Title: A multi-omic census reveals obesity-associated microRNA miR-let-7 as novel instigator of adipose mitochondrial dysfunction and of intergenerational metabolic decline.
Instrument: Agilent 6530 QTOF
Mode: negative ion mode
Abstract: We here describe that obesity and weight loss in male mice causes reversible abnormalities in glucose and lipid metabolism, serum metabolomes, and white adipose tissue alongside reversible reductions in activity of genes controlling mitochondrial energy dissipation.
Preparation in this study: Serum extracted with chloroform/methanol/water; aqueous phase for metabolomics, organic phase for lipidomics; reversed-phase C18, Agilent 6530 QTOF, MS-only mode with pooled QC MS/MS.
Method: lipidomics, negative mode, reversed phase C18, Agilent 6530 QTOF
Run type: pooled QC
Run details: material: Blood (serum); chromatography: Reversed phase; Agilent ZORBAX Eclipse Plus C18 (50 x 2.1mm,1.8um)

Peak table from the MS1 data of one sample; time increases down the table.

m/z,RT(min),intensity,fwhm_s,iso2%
778.598,5.72,2.3e3,6,-
752.531,5.72,2.1e3,7,-
788.620,5.72,1.8e3,7,-
1166.602,5.72,1.2e3,6,-
650.499,5.73,1.8e3,5,-
788.523,5.73,1.4e3,10,-
599.536,5.73,1.2e3,6,-
1084.600,5.74,1.9e3,7,-
582.513,5.74,1.9e3,6,-
822.568,5.76,1.8e3,9,-
821.575,5.76,2.2e3,8,-
806.534,5.76,2.2e3,12,-
904.628,5.77,3.2e3,8,-
741.533,5.77,1.2e3,4,-
653.470,5.78,2.4e3,7,-
639.568,5.78,1.6e3,8,-
749.758,5.78,1.1e3,4,-
849.607,5.78,1.1e3,4,-
128.038,5.79,1.3e3,55,-
219.009,5.79,1.3e3,3,-
135.034,5.80,2.0e3,10,-
176.060,5.80,1.2e3,16,-
234.980,5.81,3.0e3,11,-
292.041,5.81,1.8e3,5,-
156.032,5.81,1.4e3,15,-
929.625,5.81,2.1e3,14,-
644.531,5.82,3.2e3,6,17
752.599,5.82,1.8e3,6,-
726.541,5.83,2.6e3,10,-
812.626,5.83,1.8e3,7,-
878.606,5.83,1.4e3,9,-
186.046,5.83,1.4e3,9,-
896.612,5.83,1.1e3,3,-
511.354,5.84,1.9e3,81,-
212.105,5.84,1.4e3,11,-
946.579,5.84,1.4e3,9,-
236.975,5.84,1.4e3,8,-
855.583,5.85,2.7e3,4,-
900.610,5.86,1.3e3,8,-
202.040,5.88,1.2e3,6,-
